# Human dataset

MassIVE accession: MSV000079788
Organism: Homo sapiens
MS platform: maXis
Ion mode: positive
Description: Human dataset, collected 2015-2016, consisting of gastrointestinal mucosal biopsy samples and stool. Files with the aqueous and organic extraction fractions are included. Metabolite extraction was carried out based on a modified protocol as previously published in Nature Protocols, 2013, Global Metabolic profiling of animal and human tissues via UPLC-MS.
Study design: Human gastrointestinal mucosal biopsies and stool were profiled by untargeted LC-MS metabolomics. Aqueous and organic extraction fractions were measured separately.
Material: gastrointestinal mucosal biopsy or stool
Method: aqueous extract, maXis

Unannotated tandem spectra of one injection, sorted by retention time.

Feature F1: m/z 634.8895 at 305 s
102.0663 26
131.0707 14
133.0853 100
144.0758 45
146.0932 16
155.0970 22
166.0898 23
175.0972 14
177.1110 86
221.1365 27

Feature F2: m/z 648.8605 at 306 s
129.1004 5
133.0862 9
144.0764 13
166.0859 5
177.1110 11
188.1018 5
221.1368 5
645.3504 8
646.3532 10
648.8625 100

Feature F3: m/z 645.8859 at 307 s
102.0684 57
133.0867 99
136.0796 47
144.0765 100
177.1133 96
188.1013 43
201.1258 58
221.1383 49
232.1272 64
644.0165 87

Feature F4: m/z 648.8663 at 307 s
120.0802 34
124.0819 25
129.1040 65
133.0857 92
177.1127 85
213.1378 25
427.1986 28
645.3469 37
646.8502 25
648.8681 100

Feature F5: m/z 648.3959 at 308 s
102.0677 16
110.0723 8
117.0923 6
124.0807 9
131.0695 6
133.0855 100
146.0942 15
155.1006 13
177.1137 33
253.1653 7

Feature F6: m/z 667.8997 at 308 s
133.0864 55
144.0776 32
166.0895 19
177.1135 27
188.1023 28
221.1363 17
232.1308 9
595.3231 7
622.0325 100
623.0338 18

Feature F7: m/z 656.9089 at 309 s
102.0675 49
131.0726 21
133.0861 100
144.0756 27
146.0937 22
155.0963 35
166.0906 32
177.1116 84
188.1013 15
221.1388 36

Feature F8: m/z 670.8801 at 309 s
133.0860 16
144.0769 16
166.0894 20
177.1155 11
188.1020 9
221.1365 6
622.0342 11
623.0336 12
667.3784 7
670.8809 100

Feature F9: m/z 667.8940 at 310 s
110.0715 5
133.0847 7
144.0748 16
166.0880 9
177.1106 9
221.1382 6
477.9924 8
540.0029 9
622.0315 100
623.0313 11

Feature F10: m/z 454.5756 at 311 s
102.0678 35
133.0850 100
144.0772 18
177.1123 54
178.1133 16
243.1157 18
305.1565 18
349.1833 26
393.2051 17
437.2453 17

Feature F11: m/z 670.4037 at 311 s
102.0655 74
117.0883 21
124.0789 47
129.0997 18
133.0849 100
146.0925 24
155.0997 47
177.1112 58
622.0262 37
623.0353 17

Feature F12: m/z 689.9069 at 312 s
133.0847 100
144.0767 96
145.0797 21
166.0872 64
175.0964 23
177.1114 78
188.1024 71
210.1161 32
221.1357 41
622.0299 33

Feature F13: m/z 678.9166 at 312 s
133.0849 100
134.0875 20
144.0742 34
146.0935 24
155.0982 25
166.0900 23
175.0923 18
177.1121 89
221.1359 33
265.1639 19

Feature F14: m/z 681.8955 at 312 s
129.0985 17
133.0853 100
144.0762 37
146.0981 21
177.1131 63
210.1129 18
221.1379 20
287.1443 25
551.2955 19
613.3331 18

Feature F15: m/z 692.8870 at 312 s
129.1068 11
133.0842 16
144.0765 30
188.0986 15
213.0839 12
240.0978 14
435.2234 11
602.0219 20
622.0304 13
692.8884 100

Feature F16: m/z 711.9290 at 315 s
120.0801 30
129.1028 78
133.0866 99
134.0876 30
144.0783 100
155.0964 41
166.0897 58
177.1130 98
221.1414 40
711.9272 37

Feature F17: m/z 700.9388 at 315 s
124.0797 44
129.1017 32
133.0871 100
136.0788 41
166.0890 27
168.1072 22
177.1149 71
178.1168 27
212.1039 27
221.1376 30

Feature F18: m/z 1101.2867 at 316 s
129.1030 34
136.0771 9
172.1165 28
212.1051 15
217.1385 100
218.1419 15
245.1340 25
297.1946 12
612.3036 11
740.4009 11

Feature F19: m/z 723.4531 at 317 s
102.0666 22
124.0814 22
129.1025 29
133.0867 100
144.0786 26
166.0909 37
175.0961 32
177.1125 72
188.1034 31
221.1447 44

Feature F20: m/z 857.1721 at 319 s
104.0523 23
129.1020 100
136.0759 34
172.1150 41
187.1452 31
197.1283 20
215.1398 27
217.1373 78
260.1061 33
297.1918 21

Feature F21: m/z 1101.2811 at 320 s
129.1017 40
136.0754 17
172.1148 26
212.1026 21
217.1373 100
218.1402 12
230.1138 11
245.1314 26
297.1930 12
612.2994 10

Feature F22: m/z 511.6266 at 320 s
102.0668 18
124.0793 24
133.0848 100
146.0928 34
166.0890 33
177.1108 66
222.1432 17
349.1826 17
437.2302 32
481.2639 17

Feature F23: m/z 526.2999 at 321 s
133.0847 100
144.0754 77
146.0938 20
166.0906 37
177.1113 79
188.1060 27
210.1155 22
221.1352 35
233.0709 21
331.1684 18

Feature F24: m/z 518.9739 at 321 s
133.0853 100
144.0768 32
155.0967 9
166.0880 34
174.0706 12
177.1107 34
188.1028 19
221.1362 10
277.0978 12
287.1459 10

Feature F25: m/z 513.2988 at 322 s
102.0667 48
124.0793 19
133.0842 100
144.0756 22
146.0916 37
166.0862 21
177.1108 67
349.1821 17
393.2056 21
437.2295 14

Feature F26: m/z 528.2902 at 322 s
133.0866 100
144.0762 41
166.0883 32
177.1118 50
188.0970 29
221.1373 29
525.9539 69
526.2850 52
526.6215 32
528.2929 77

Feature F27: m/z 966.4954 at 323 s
129.1012 23
136.0732 21
217.1345 18
226.1179 18
245.0924 35
344.1632 41
407.2635 21
413.1848 28
431.1938 17
966.4948 100

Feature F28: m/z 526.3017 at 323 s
102.0660 34
124.0812 36
133.0854 100
134.0863 12
144.0749 27
155.0990 27
175.1002 12
177.1109 60
188.1044 12
221.1381 14

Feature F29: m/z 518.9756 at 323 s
102.0666 79
111.0706 11
124.0787 36
133.0849 100
134.0905 12
146.0939 15
155.0983 21
177.1107 77
178.1124 10
221.1353 12

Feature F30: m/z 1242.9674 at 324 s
104.0524 20
129.1020 18
292.0783 28
305.0976 38
408.1071 24
431.1407 29
465.1287 100
466.1316 23
485.2341 23
536.1659 43
